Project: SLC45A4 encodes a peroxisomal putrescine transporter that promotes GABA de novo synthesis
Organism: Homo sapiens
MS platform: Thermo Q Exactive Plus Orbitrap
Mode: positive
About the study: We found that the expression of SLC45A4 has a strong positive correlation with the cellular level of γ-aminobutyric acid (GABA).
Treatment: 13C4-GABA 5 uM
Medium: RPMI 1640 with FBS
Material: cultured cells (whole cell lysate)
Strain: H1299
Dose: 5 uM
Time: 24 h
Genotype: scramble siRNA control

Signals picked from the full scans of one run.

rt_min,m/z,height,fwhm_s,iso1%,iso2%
2.10,774.598,9.4e5,5,52,13
2.10,772.583,9.4e5,4,45,-
2.10,836.614,9.2e5,4,53,-
2.10,313.333,8.8e5,3,46,-
2.10,806.567,8.6e5,4,52,-
2.10,522.355,8.4e5,4,27,-
2.10,730.537,7.8e5,4,45,-
2.10,904.588,7.7e5,5,57,18
2.10,766.536,7.2e5,5,43,-
2.10,814.630,6.9e5,5,55,16
2.10,625.659,6.8e5,4,42,12
2.10,718.536,6.8e5,5,46,-
2.10,838.629,6.6e5,5,53,20
2.10,769.554,6.6e5,5,49,23
2.10,701.557,5.9e5,4,35,-
2.10,834.598,5.8e5,5,54,-
2.10,832.583,5.5e5,5,46,-
2.10,704.523,5.3e5,4,45,-
2.10,718.572,5.2e5,4,45,-
2.10,780.551,5.2e5,5,54,-
2.10,744.588,5.0e5,4,56,-
2.10,342.354,4.9e5,4,52,-
2.10,675.542,4.8e5,4,45,-
2.10,864.645,4.6e5,5,54,-
2.10,716.686,4.5e5,4,45,-
2.10,720.588,4.4e5,4,39,-
2.10,862.628,4.1e5,4,57,-
2.10,720.551,4.0e5,4,35,-
2.10,740.521,3.6e5,5,-,-
2.10,800.614,3.3e5,5,47,24
2.10,195.122,1.2e6,8,-,-
2.10,768.587,4.4e5,4,49,-
2.10,138.091,3.8e5,4,-,-
2.10,754.535,3.3e5,6,58,-
2.11,818.636,3.1e5,7,-,-
2.12,199.039,4.1e5,44,-,-
2.14,79.022,2.8e7,9,2,5
2.22,262.981,6.1e5,48,-,-
2.23,146.165,1.7e6,31,-,-
2.23,180.978,9.4e5,58,-,-
2.24,222.005,1.8e6,59,7,-
2.38,200.023,2.1e6,62,-,-
2.38,297.990,5.6e5,59,-,-
2.39,338.967,3.0e5,56,-,-
2.42,241.049,1.1e6,62,-,-
2.46,170.081,6.8e5,10,9,-
2.68,158.012,9.0e5,64,-,-
3.14,198.010,6.4e5,39,8,-
3.26,713.065,1.2e6,16,10,78
3.26,709.071,5.2e5,15,-,-
3.27,717.059,5.3e5,15,7,40
3.28,711.068,1.0e6,15,-,-
3.34,150.112,6.2e6,25,0,-
3.34,151.116,4.0e5,25,10,-
3.50,156.984,8.2e5,41,5,-
3.62,122.081,5.1e5,15,5,-
3.66,205.097,4.5e5,14,-,-
3.67,159.091,3.2e5,12,-,-
3.70,554.904,4.3e5,1,18,-
3.72,273.076,4.6e6,10,11,1
3.72,318.133,6.6e5,8,12,-
3.72,142.037,3.2e5,8,-,-
3.72,331.129,3.2e5,8,13,-
3.73,295.057,5.6e5,10,-,-
3.75,141.034,6.0e6,10,-,-
3.89,166.086,2.3e6,16,11,-
3.89,120.081,4.7e5,15,9,-
3.90,232.154,4.4e5,13,-,-
3.98,199.001,2.3e6,33,-,-
4.01,140.002,4.8e6,41,-,-
4.01,165.051,4.1e6,40,-,-
4.01,182.031,9.5e5,43,-,-
4.01,200.996,8.9e5,33,-,-
4.01,167.048,6.0e5,40,-,-
4.01,199.999,4.1e5,32,-,-
4.01,98.976,3.8e5,41,-,-
4.02,241.049,9.4e5,41,-,-
4.02,297.990,4.3e5,30,-,-
4.03,200.023,1.7e6,41,-,-
4.03,204.995,4.8e5,30,-,-
4.04,181.028,1.4e7,42,-,-
4.04,222.055,8.5e5,40,9,-
4.04,166.051,4.4e5,39,-,-
4.04,118.123,3.9e5,11,8,-
4.06,185.021,3.2e5,43,-,-
4.26,132.102,4.4e6,14,7,-
4.26,406.279,1.1e6,97,22,3
4.27,86.097,6.9e5,15,6,-
4.71,86.097,1.4e6,16,-,-
4.74,132.102,6.4e6,16,7,-
4.83,220.118,1.1e6,8,9,-
4.99,150.058,1.3e6,18,6,-
5.04,141.082,3.2e5,17,-,-
5.04,158.108,3.5e6,17,7,5
5.06,113.164,7.0e6,11,6,-
5.09,104.107,7.8e6,10,6,-
5.25,118.086,1.5e6,11,6,-
5.32,130.159,3.9e5,7,10,-
5.40,118.123,4.4e5,100,-,-
5.40,104.107,1.6e7,5,0,-
5.40,113.164,1.5e7,5,5,-
5.40,105.111,9.3e5,4,4,-
5.40,112.157,5.1e5,5,-,-
5.42,182.081,1.4e6,10,10,-
5.46,151.096,6.1e5,238,-,-
5.47,100.076,5.4e5,154,-,-
5.48,168.123,3.0e5,238,-,-
5.55,222.005,1.0e6,41,-,-
5.56,218.033,3.0e5,30,-,-
5.57,206.077,3.3e5,42,-,-
5.57,199.001,2.9e6,50,7,39
5.58,140.002,6.5e6,47,-,-
5.58,297.990,6.1e5,32,9,-
5.58,158.012,9.7e5,39,-,-
5.59,181.028,1.7e7,49,7,-
5.59,165.051,6.8e6,45,-,-
5.60,199.999,6.3e5,44,-,-
5.60,185.021,3.8e5,48,-,-
5.61,241.049,1.9e6,41,9,-
5.61,222.054,9.7e5,48,-,-
5.65,118.086,1.9e6,11,6,-
5.73,126.022,5.6e6,10,-,-
5.73,246.021,5.0e5,11,-,-
5.74,204.995,7.4e5,37,-,-
5.78,204.123,2.1e6,8,9,-
5.82,167.048,9.7e5,45,-,-
5.84,134.091,3.7e5,2,-,-
5.85,225.071,6.6e5,40,-,-
5.88,200.023,3.9e6,44,-,-
5.88,134.091,7.5e5,2,-,-
5.88,206.991,3.2e5,40,-,-
5.89,166.051,7.6e5,45,-,-
5.89,131.118,7.1e5,12,-,-
5.89,133.085,5.0e5,4,-,-
5.89,184.045,1.0e6,37,-,-
5.90,98.976,5.4e5,43,-,-
5.90,175.001,3.1e5,40,-,-
5.90,124.024,5.3e5,42,-,-
5.91,133.085,5.4e5,1,-,-
5.91,132.079,3.7e5,10,-,-
5.93,136.103,6.4e7,11,5,-
5.93,134.091,9.5e5,7,-,-
5.93,135.106,7.2e5,11,-,-
5.93,133.085,5.5e5,6,-,-
5.93,139.113,4.3e5,7,-,-
5.94,135.097,3.2e6,11,-,-
5.94,194.156,6.1e5,8,8,-
5.95,214.038,6.3e5,8,-,-
5.96,255.065,4.0e5,9,-,-
5.97,165.138,1.2e7,9,8,-
5.97,164.132,6.4e5,9,-,-
5.98,223.191,4.5e5,8,11,-
5.98,116.071,5.7e7,9,6,-
5.98,125.115,1.7e6,8,3,-
5.99,158.085,1.0e6,6,5,-
6.00,74.097,5.0e5,9,-,-
6.00,124.112,3.0e7,8,-,-
6.00,106.086,8.4e5,9,-,-
6.01,123.105,1.7e6,8,-,-
6.01,78.107,1.3e6,8,6,-
6.01,122.081,5.6e5,7,-,-
6.01,123.115,3.2e5,8,-,-
6.01,261.087,4.6e5,4,11,-
6.02,216.116,7.6e5,4,-,-
6.02,292.102,1.4e6,8,-,-
6.02,485.229,3.5e5,5,-,-
6.03,276.125,8.9e5,7,-,-
6.03,239.105,7.2e5,6,-,-
6.03,277.061,4.9e5,2,-,-
6.05,129.139,4.8e5,34,9,-
6.06,174.059,2.2e6,4,5,7
6.07,232.090,9.2e5,4,-,-
6.10,203.223,1.3e6,33,-,-
6.12,137.943,1.4e6,2,-,-
6.12,160.901,6.0e5,20,-,-
6.12,120.966,5.2e5,16,-,-
6.12,237.978,1.1e6,22,-,-
6.12,191.982,8.1e5,6,6,14
6.12,350.895,3.2e5,15,-,-
6.13,294.929,3.0e6,13,7,-
6.13,399.177,1.6e6,15,21,7
6.13,166.667,1.5e6,8,21,-
6.13,394.903,3.1e5,9,-,-
6.13,278.951,1.5e6,14,-,-
6.13,114.128,4.2e5,12,-,-
6.14,218.943,1.5e6,10,-,-
6.14,96.928,1.4e6,11,-,-
6.14,236.920,3.1e5,5,-,-
6.14,490.882,5.6e5,7,13,-
6.14,312.901,3.4e5,10,-,-
6.14,237.918,3.3e5,6,19,-
6.15,318.878,9.9e5,5,-,-
6.15,372.828,9.2e5,5,-,-
6.15,376.928,8.5e5,10,19,35
6.15,140.936,5.9e5,7,-,-
6.15,528.847,3.1e5,4,12,45
6.16,136.940,8.0e7,7,2,16
6.16,234.917,3.3e7,6,4,22
6.16,332.893,9.7e6,5,7,29
6.16,290.883,1.9e6,6,-,-
6.16,392.905,1.5e6,8,11,-
6.16,270.046,1.3e6,7,-,-
6.16,430.870,1.3e6,5,10,35
6.16,316.919,7.8e5,6,8,19
6.16,330.067,7.5e5,6,-,-
6.16,334.873,7.3e5,6,6,31
6.16,274.852,6.0e5,7,-,-
6.16,238.913,5.6e5,6,-,-
6.16,265.111,5.4e5,11,15,-
6.16,292.881,5.2e5,6,-,-
6.16,79.990,5.0e5,10,-,-
6.16,296.927,4.4e5,13,-,-
6.16,124.923,4.0e5,7,-,-
6.16,374.808,3.8e5,6,-,-
6.16,374.826,3.1e5,5,-,-
6.16,289.140,3.1e5,14,14,-
6.16,474.905,3.1e5,7,19,38
6.16,176.875,1.4e7,9,1,23
6.16,94.930,9.3e6,11,-,-
6.16,122.925,2.5e6,7,-,-
6.16,220.901,1.2e6,6,-,-
6.16,280.949,4.2e5,13,-,-
6.16,315.083,3.5e5,15,-,-
6.16,330.818,3.0e5,7,-,-
6.19,100.112,7.0e5,69,-,-
6.19,115.117,5.8e5,9,-,-
6.19,138.919,4.9e5,11,-,-
6.19,381.109,4.8e5,11,21,-
6.19,174.149,4.2e5,8,-,-
6.19,353.078,3.6e5,12,-,-
6.19,376.787,3.4e5,11,-,-
6.19,233.078,6.2e5,15,-,-
6.19,277.083,5.5e5,13,16,-
6.19,276.831,3.9e5,12,-,-
6.21,196.952,1.2e6,21,-,-
6.21,189.052,9.9e5,15,8,-
6.21,231.099,6.5e5,14,-,-
6.21,232.841,3.9e5,13,-,-
6.23,203.094,6.8e6,5,7,7
6.24,202.087,3.7e5,4,-,-
6.25,164.132,7.4e5,2,-,-
6.28,146.165,9.0e6,34,-,-
6.28,165.138,1.9e7,7,8,-
6.28,164.132,1.1e6,6,-,-
6.31,136.104,7.3e5,12,7,-
6.32,147.168,6.9e5,35,-,-
6.41,118.086,3.1e5,14,-,-
6.41,195.122,4.3e5,12,9,-
6.42,151.096,3.6e5,12,-,-
6.44,158.012,5.5e5,16,5,-
6.44,119.066,3.9e5,5,-,-
6.44,120.070,2.3e7,5,0,-
6.44,121.073,4.6e5,5,-,-
6.46,78.956,4.6e5,4,-,-
6.48,222.004,2.9e6,5,7,-
6.48,144.927,1.8e6,3,-,-
6.48,206.027,8.7e5,5,12,15
6.48,120.966,1.9e6,4,3,9
6.48,180.978,1.8e6,5,5,-
6.48,89.108,7.6e5,5,-,-
6.48,215.125,6.6e5,4,11,-
6.48,217.104,5.3e5,4,-,-
6.48,72.081,4.2e5,6,-,-
6.48,302.973,4.1e5,3,-,-
6.48,296.918,4.0e5,2,-,-
6.49,262.981,3.9e6,5,-,-
6.49,202.969,3.4e6,4,4,9
6.49,247.003,2.0e6,5,12,15
6.49,142.051,1.3e6,3,-,-
6.49,168.946,1.0e6,3,-,-
6.49,234.917,9.2e5,3,-,-
6.49,173.078,8.9e5,4,-,-
6.49,242.961,7.3e5,3,-,-
6.49,318.899,3.4e5,2,-,-
6.49,274.910,3.3e5,2,-,-
6.49,210.956,1.4e6,3,-,-
6.49,308.933,6.8e5,3,-,-
6.49,261.109,6.2e5,4,14,-
6.49,115.117,4.2e5,3,-,-
6.49,280.953,3.8e5,4,-,-
6.50,284.971,4.2e6,5,7,8
6.50,250.948,3.3e6,4,4,-
6.50,344.984,2.9e6,21,10,-
6.50,426.987,2.0e6,20,-,-
6.50,329.006,1.6e6,21,-,-
6.50,164.033,1.2e6,2,-,-
6.50,316.920,8.5e5,3,-,-
6.50,294.938,5.8e5,4,-,-
6.50,365.135,4.2e5,5,-,-
6.50,390.935,3.1e5,3,-,-
6.50,532.951,3.1e5,4,-,-
6.50,366.974,1.8e6,6,-,-
6.50,398.923,6.8e5,4,-,-
6.50,105.042,6.0e5,2,-,-
6.51,480.926,7.7e5,4,-,-
6.51,624.929,3.6e5,3,-,-
6.51,603.930,5.1e5,3,-,-
6.52,448.977,1.0e6,6,-,-
6.52,767.935,4.1e5,3,-,-
6.52,562.929,8.1e5,4,-,-
6.52,685.933,5.3e5,2,-,-
6.52,575.015,3.7e5,17,-,-
6.53,434.984,9.3e5,15,12,-
6.53,572.961,3.6e5,12,-,-
6.53,672.995,4.6e5,14,-,-
6.54,919.961,4.9e5,10,63,-
6.54,530.980,4.6e5,6,-,-
6.55,556.008,6.2e5,6,-,-
6.55,826.478,5.6e5,9,-,-
6.55,580.972,3.5e5,6,-,-
6.55,888.990,3.1e5,7,-,-
6.56,485.986,1.5e6,10,-,-
6.56,732.495,1.1e6,7,13,-
6.56,560.981,9.6e5,9,-,-
6.56,679.514,9.5e5,6,-,-
6.56,785.979,9.3e5,11,-,-
6.56,895.999,8.8e5,6,-,-
6.56,601.982,7.9e5,9,-,-
6.56,527.992,7.4e5,7,-,-
6.56,590.993,7.2e5,16,-,-
6.56,847.991,4.1e5,7,-,-
6.56,583.998,4.0e5,9,-,-
6.56,590.001,3.5e5,6,-,-
6.56,761.015,1.2e7,8,-,-
6.56,638.010,2.1e6,7,43,-
6.56,650.493,1.4e6,9,44,-
6.56,165.013,1.2e6,15,-,-
6.56,539.469,9.2e5,12,-,-
6.56,662.474,8.5e5,11,-,-
6.56,937.001,7.1e5,7,26,-
6.56,419.991,6.9e5,9,-,-
6.56,672.005,6.6e5,6,-,-
6.56,609.992,6.5e5,8,-,-
6.56,949.481,3.1e5,6,-,-
6.57,843.017,6.9e6,8,-,-
6.57,172.979,5.5e6,14,-,-
6.57,621.974,1.2e6,13,-,-
6.57,519.980,8.9e5,9,35,-
6.57,829.001,7.8e5,7,26,-
6.57,597.510,6.9e5,6,-,-
6.57,613.963,4.1e5,10,-,-
6.57,845.023,4.0e5,8,-,-
6.57,605.981,3.3e5,5,-,-
6.57,567.988,8.3e6,9,-,-
6.57,690.992,3.5e6,8,-,-
6.57,301.141,6.7e5,15,-,-
6.57,763.020,6.5e5,7,-,-
6.57,642.983,6.5e5,9,-,-
6.57,855.499,6.4e5,6,-,-
6.57,802.517,5.8e5,6,52,-
6.57,978.001,5.7e5,5,-,-
6.57,896.500,5.7e5,4,-,-
6.57,990.485,3.6e5,2,-,-
6.57,561.482,3.3e5,4,-,-
6.57,736.966,3.2e5,7,-,-
6.58,351.001,1.4e8,11,9,-
6.58,433.004,9.6e7,10,11,2
6.58,597.009,3.4e7,9,16,4
6.58,679.012,2.1e7,9,17,-
6.58,105.996,7.3e6,15,-,-
6.58,456.965,6.4e6,15,-,-
6.58,608.990,5.7e6,9,-,-
6.58,500.991,4.1e6,9,13,-
6.58,731.994,2.7e6,7,15,-
6.58,720.013,2.1e6,7,45,-
6.58,609.491,1.9e6,8,10,-
6.58,664.996,1.9e6,8,20,-
6.58,948.981,1.8e6,10,-,-
6.58,691.494,1.3e6,8,-,-
6.58,598.988,8.6e5,12,-,-
6.58,907.980,8.3e5,8,30,-
6.58,884.018,8.0e5,5,-,-
6.58,761.516,7.6e5,5,-,-
6.58,814.498,6.8e5,7,-,-
6.58,785.477,5.8e5,9,-,-
6.58,754.006,5.5e5,3,-,-
6.58,724.985,5.1e5,7,-,-
6.58,925.521,3.7e5,3,-,-
6.58,852.962,3.4e5,9,-,-
6.58,515.007,5.8e7,10,13,-
6.58,702.973,7.4e6,12,16,-
6.58,336.985,6.8e6,11,10,-
6.58,925.020,3.5e6,7,29,9
6.58,582.994,2.8e6,9,-,-
6.58,568.490,2.4e6,9,-,-
6.58,772.995,2.3e6,7,18,-
6.58,844.021,1.6e6,8,-,-
6.58,813.996,1.6e6,8,17,-
6.58,802.015,1.5e6,5,-,-
6.58,580.470,8.7e5,12,-,-
6.58,867.982,6.6e5,11,-,-
6.58,713.005,5.2e5,3,-,-
6.58,765.986,4.9e5,9,-,-
6.58,843.518,4.8e5,6,-,-
6.58,911.005,4.5e5,7,-,-
6.59,254.982,1.9e7,12,6,-
6.59,418.988,5.3e6,11,-,-
6.59,743.974,1.7e6,11,-,-
6.59,884.520,4.0e5,6,-,-
6.59,770.960,3.5e5,11,-,-
